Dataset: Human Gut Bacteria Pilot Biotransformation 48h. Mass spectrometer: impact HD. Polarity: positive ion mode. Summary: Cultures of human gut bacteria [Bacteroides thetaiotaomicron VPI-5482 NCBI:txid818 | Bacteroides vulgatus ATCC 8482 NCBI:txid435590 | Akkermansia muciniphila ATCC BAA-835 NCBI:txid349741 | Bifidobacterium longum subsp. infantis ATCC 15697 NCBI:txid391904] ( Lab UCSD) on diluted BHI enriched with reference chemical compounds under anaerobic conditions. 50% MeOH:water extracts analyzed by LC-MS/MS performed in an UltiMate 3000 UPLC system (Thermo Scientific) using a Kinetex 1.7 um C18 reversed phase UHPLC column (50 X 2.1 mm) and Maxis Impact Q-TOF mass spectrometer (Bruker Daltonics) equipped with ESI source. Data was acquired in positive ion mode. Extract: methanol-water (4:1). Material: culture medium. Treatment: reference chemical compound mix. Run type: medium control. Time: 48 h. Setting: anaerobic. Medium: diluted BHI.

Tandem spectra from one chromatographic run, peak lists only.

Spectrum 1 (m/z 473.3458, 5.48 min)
Ion at 107.966, int. 4 / Ion at 179.067, int. 4 / Ion at 251.046, int. 27 / Ion at 252.052, int. 8 / Ion at 307.105, int. 18 / Ion at 308.115, int. 6 / Ion at 363.172, int. 14 / Ion at 473.346, int. 100

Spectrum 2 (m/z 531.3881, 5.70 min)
Ion at 107.968, int. 4 / Ion at 251.054, int. 3 / Ion at 307.109, int. 6 / Ion at 363.175, int. 14 / Ion at 364.179, int. 3 / Ion at 419.235, int. 5 / Ion at 531.387, int. 100

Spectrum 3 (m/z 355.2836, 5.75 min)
Ion at 95.085, int. 6 / Ion at 353.160, int. 14 / Ion at 355.282, int. 100

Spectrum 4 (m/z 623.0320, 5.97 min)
Ion at 289.943, int. 7 / Ion at 331.954, int. 7 / Ion at 351.958, int. 7 / Ion at 393.970, int. 18 / Ion at 395.966, int. 6 / Ion at 413.978, int. 12 / Ion at 415.974, int. 12 / Ion at 455.989, int. 16 / Ion at 475.993, int. 21 / Ion at 477.989, int. 33 / Ion at 540.006, int. 100 / Ion at 541.008, int. 10 / Ion at 558.017, int. 35 / Ion at 623.032, int. 98

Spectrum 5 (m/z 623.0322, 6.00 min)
Ion at 291.939, int. 4 / Ion at 331.953, int. 8 / Ion at 351.959, int. 7 / Ion at 393.970, int. 16 / Ion at 413.979, int. 9 / Ion at 415.974, int. 12 / Ion at 455.988, int. 15 / Ion at 457.981, int. 5 / Ion at 475.993, int. 20 / Ion at 477.989, int. 34 / Ion at 540.007, int. 83 / Ion at 541.011, int. 8 / Ion at 558.019, int. 31 / Ion at 623.033, int. 100

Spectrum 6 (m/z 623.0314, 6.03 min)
Ion at 291.938, int. 5 / Ion at 331.954, int. 11 / Ion at 351.959, int. 6 / Ion at 393.971, int. 20 / Ion at 413.978, int. 13 / Ion at 415.971, int. 16 / Ion at 455.988, int. 19 / Ion at 457.985, int. 8 / Ion at 475.993, int. 19 / Ion at 477.988, int. 42 / Ion at 540.006, int. 100 / Ion at 541.011, int. 13 / Ion at 558.016, int. 39 / Ion at 623.031, int. 100

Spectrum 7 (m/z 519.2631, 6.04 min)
Ion at 107.968, int. 14 / Ion at 209.942, int. 5 / Ion at 517.343, int. 7 / Ion at 517.475, int. 6 / Ion at 519.263, int. 100

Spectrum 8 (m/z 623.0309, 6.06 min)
Ion at 289.942, int. 7 / Ion at 331.954, int. 11 / Ion at 351.962, int. 8 / Ion at 393.970, int. 25 / Ion at 413.979, int. 12 / Ion at 415.972, int. 14 / Ion at 455.987, int. 17 / Ion at 457.980, int. 6 / Ion at 475.993, int. 22 / Ion at 477.989, int. 36 / Ion at 540.006, int. 95 / Ion at 541.010, int. 10 / Ion at 558.015, int. 36 / Ion at 623.032, int. 100

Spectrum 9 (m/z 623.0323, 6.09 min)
Ion at 289.945, int. 5 / Ion at 331.955, int. 11 / Ion at 351.958, int. 8 / Ion at 393.969, int. 21 / Ion at 413.976, int. 14 / Ion at 415.971, int. 14 / Ion at 455.987, int. 19 / Ion at 457.980, int. 7 / Ion at 475.994, int. 21 / Ion at 477.991, int. 37 / Ion at 540.006, int. 100 / Ion at 541.008, int. 11 / Ion at 558.017, int. 33 / Ion at 623.031, int. 93

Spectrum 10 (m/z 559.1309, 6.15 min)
Ion at 223.886, int. 4 / Ion at 224.060, int. 4 / Ion at 225.047, int. 4 / Ion at 227.053, int. 4 / Ion at 300.059, int. 5 / Ion at 301.062, int. 6 / Ion at 301.212, int. 7 / Ion at 355.063, int. 5 / Ion at 356.067, int. 4 / Ion at 357.076, int. 5 / Ion at 358.071, int. 4 / Ion at 559.131, int. 100

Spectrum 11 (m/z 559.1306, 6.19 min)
Ion at 107.968, int. 13 / Ion at 128.957, int. 4 / Ion at 176.064, int. 11 / Ion at 223.062, int. 9 / Ion at 225.056, int. 6 / Ion at 287.010, int. 5 / Ion at 299.066, int. 9 / Ion at 301.211, int. 13 / Ion at 302.209, int. 5 / Ion at 337.109, int. 5 / Ion at 355.073, int. 6 / Ion at 357.070, int. 5 / Ion at 559.134, int. 100

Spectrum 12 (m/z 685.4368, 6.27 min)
Ion at 107.967, int. 9 / Ion at 207.058, int. 5 / Ion at 519.248, int. 10 / Ion at 622.033, int. 18 / Ion at 683.352, int. 5 / Ion at 685.439, int. 100

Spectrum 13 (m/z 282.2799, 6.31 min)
Ion at 69.073, int. 38 / Ion at 79.055, int. 51 / Ion at 83.086, int. 60 / Ion at 88.076, int. 39 / Ion at 93.070, int. 35 / Ion at 95.086, int. 80 / Ion at 97.067, int. 32 / Ion at 97.100, int. 62 / Ion at 102.090, int. 100 / Ion at 107.084, int. 37 / Ion at 135.116, int. 53 / Ion at 139.110, int. 43

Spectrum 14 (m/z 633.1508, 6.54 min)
Ion at 107.966, int. 6 / Ion at 223.066, int. 4 / Ion at 225.058, int. 6 / Ion at 227.039, int. 3 / Ion at 249.154, int. 3 / Ion at 287.012, int. 3 / Ion at 299.065, int. 3 / Ion at 300.064, int. 6 / Ion at 301.058, int. 7 / Ion at 356.066, int. 6 / Ion at 357.069, int. 8 / Ion at 358.070, int. 5 / Ion at 361.026, int. 5 / Ion at 633.150, int. 100

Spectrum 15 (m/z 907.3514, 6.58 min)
Ion at 107.966, int. 1 / Ion at 124.086, int. 1 / Ion at 247.172, int. 2 / Ion at 351.184, int. 1 / Ion at 768.313, int. 1 / Ion at 886.382, int. 1 / Ion at 887.369, int. 2 / Ion at 907.351, int. 100

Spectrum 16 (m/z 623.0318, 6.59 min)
Ion at 289.944, int. 5 / Ion at 331.951, int. 9 / Ion at 351.959, int. 8 / Ion at 353.956, int. 5 / Ion at 393.970, int. 21 / Ion at 413.979, int. 11 / Ion at 415.974, int. 12 / Ion at 455.988, int. 18 / Ion at 475.993, int. 13 / Ion at 477.988, int. 34 / Ion at 540.005, int. 86 / Ion at 541.008, int. 9 / Ion at 558.017, int. 32 / Ion at 623.033, int. 100

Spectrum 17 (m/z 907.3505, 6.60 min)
Ion at 247.166, int. 6 / Ion at 259.172, int. 3 / Ion at 412.804, int. 2 / Ion at 685.443, int. 3 / Ion at 907.351, int. 100

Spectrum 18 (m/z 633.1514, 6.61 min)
Ion at 184.890, int. 14 / Ion at 223.068, int. 9 / Ion at 225.056, int. 6 / Ion at 299.064, int. 9 / Ion at 300.065, int. 6 / Ion at 301.057, int. 6 / Ion at 305.858, int. 6 / Ion at 355.079, int. 8 / Ion at 357.072, int. 17 / Ion at 631.456, int. 6 / Ion at 633.149, int. 100

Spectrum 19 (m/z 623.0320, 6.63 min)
Ion at 331.956, int. 9 / Ion at 351.961, int. 8 / Ion at 373.963, int. 5 / Ion at 393.972, int. 18 / Ion at 413.979, int. 13 / Ion at 415.973, int. 14 / Ion at 455.989, int. 20 / Ion at 457.983, int. 5 / Ion at 475.994, int. 25 / Ion at 477.989, int. 36 / Ion at 540.006, int. 95 / Ion at 541.010, int. 10 / Ion at 558.016, int. 31 / Ion at 623.032, int. 100

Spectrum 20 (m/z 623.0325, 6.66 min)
Ion at 331.953, int. 8 / Ion at 351.961, int. 9 / Ion at 353.955, int. 6 / Ion at 393.971, int. 18 / Ion at 413.976, int. 13 / Ion at 415.973, int. 13 / Ion at 455.988, int. 16 / Ion at 457.983, int. 5 / Ion at 475.993, int. 19 / Ion at 477.988, int. 41 / Ion at 540.007, int. 87 / Ion at 541.007, int. 8 / Ion at 558.017, int. 37 / Ion at 623.033, int. 100

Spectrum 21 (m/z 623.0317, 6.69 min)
Ion at 291.936, int. 5 / Ion at 331.955, int. 9 / Ion at 351.961, int. 9 / Ion at 393.971, int. 17 / Ion at 413.976, int. 13 / Ion at 415.973, int. 14 / Ion at 455.986, int. 18 / Ion at 457.983, int. 5 / Ion at 475.993, int. 23 / Ion at 477.990, int. 37 / Ion at 540.004, int. 90 / Ion at 541.008, int. 9 / Ion at 558.019, int. 33 / Ion at 623.033, int. 100

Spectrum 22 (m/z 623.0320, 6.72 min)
Ion at 289.941, int. 5 / Ion at 331.954, int. 8 / Ion at 351.961, int. 5 / Ion at 393.971, int. 19 / Ion at 413.977, int. 11 / Ion at 415.973, int. 13 / Ion at 455.986, int. 10 / Ion at 457.986, int. 4 / Ion at 475.993, int. 21 / Ion at 477.990, int. 32 / Ion at 540.007, int. 84 / Ion at 541.010, int. 9 / Ion at 558.017, int. 35 / Ion at 623.032, int. 100

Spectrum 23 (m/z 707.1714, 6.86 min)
Ion at 107.967, int. 5 / Ion at 225.063, int. 4 / Ion at 284.813, int. 4 / Ion at 285.015, int. 7 / Ion at 299.064, int. 11 / Ion at 301.060, int. 5 / Ion at 355.066, int. 6 / Ion at 356.066, int. 7 / Ion at 357.067, int. 10 / Ion at 358.066, int. 5 / Ion at 359.031, int. 4 / Ion at 361.024, int. 6 / Ion at 373.100, int. 4 / Ion at 707.170, int. 100

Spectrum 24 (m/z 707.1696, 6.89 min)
Ion at 107.966, int. 9 / Ion at 223.060, int. 5 / Ion at 225.060, int. 7 / Ion at 273.128, int. 5 / Ion at 299.064, int. 8 / Ion at 349.164, int. 5 / Ion at 355.079, int. 6 / Ion at 356.075, int. 9 / Ion at 357.066, int. 9 / Ion at 358.066, int. 5 / Ion at 359.028, int. 6 / Ion at 360.027, int. 6 / Ion at 607.397, int. 8 / Ion at 707.170, int. 100

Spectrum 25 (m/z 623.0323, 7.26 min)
Ion at 331.952, int. 10 / Ion at 353.954, int. 6 / Ion at 393.973, int. 17 / Ion at 413.978, int. 13 / Ion at 415.973, int. 10 / Ion at 455.989, int. 15 / Ion at 457.984, int. 8 / Ion at 475.995, int. 19 / Ion at 477.992, int. 34 / Ion at 478.991, int. 6 / Ion at 540.007, int. 91 / Ion at 541.010, int. 7 / Ion at 558.015, int. 33 / Ion at 623.033, int. 100

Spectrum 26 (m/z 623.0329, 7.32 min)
Ion at 184.888, int. 7 / Ion at 331.956, int. 8 / Ion at 351.959, int. 9 / Ion at 353.956, int. 8 / Ion at 393.971, int. 15 / Ion at 413.975, int. 16 / Ion at 415.968, int. 7 / Ion at 455.987, int. 13 / Ion at 475.994, int. 23 / Ion at 477.988, int. 35 / Ion at 540.008, int. 88 / Ion at 541.008, int. 12 / Ion at 558.017, int. 36 / Ion at 623.033, int. 100

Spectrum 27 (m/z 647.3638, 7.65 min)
Ion at 107.967, int. 6 / Ion at 184.889, int. 4 / Ion at 223.956, int. 2 / Ion at 237.110, int. 4 / Ion at 261.143, int. 2 / Ion at 313.161, int. 2 / Ion at 560.517, int. 2 / Ion at 585.530, int. 3 / Ion at 608.433, int. 2 / Ion at 644.561, int. 2 / Ion at 645.499, int. 3 / Ion at 647.363, int. 100

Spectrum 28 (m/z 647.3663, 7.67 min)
Ion at 107.967, int. 4 / Ion at 120.003, int. 2 / Ion at 148.928, int. 2 / Ion at 176.067, int. 3 / Ion at 184.888, int. 2 / Ion at 196.992, int. 2 / Ion at 587.554, int. 2 / Ion at 608.423, int. 2 / Ion at 645.452, int. 2 / Ion at 647.364, int. 100

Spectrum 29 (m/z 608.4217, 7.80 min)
Ion at 107.965, int. 8 / Ion at 132.989, int. 3 / Ion at 137.057, int. 6 / Ion at 176.065, int. 8 / Ion at 177.091, int. 3 / Ion at 184.887, int. 5 / Ion at 329.153, int. 4 / Ion at 565.903, int. 4 / Ion at 605.423, int. 5 / Ion at 606.341, int. 3 / Ion at 608.421, int. 100

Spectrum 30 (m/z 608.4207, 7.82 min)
Ion at 104.994, int. 2 / Ion at 107.966, int. 2 / Ion at 176.066, int. 4 / Ion at 184.891, int. 6 / Ion at 196.992, int. 2 / Ion at 251.127, int. 3 / Ion at 520.265, int. 2 / Ion at 579.914, int. 4 / Ion at 608.420, int. 100
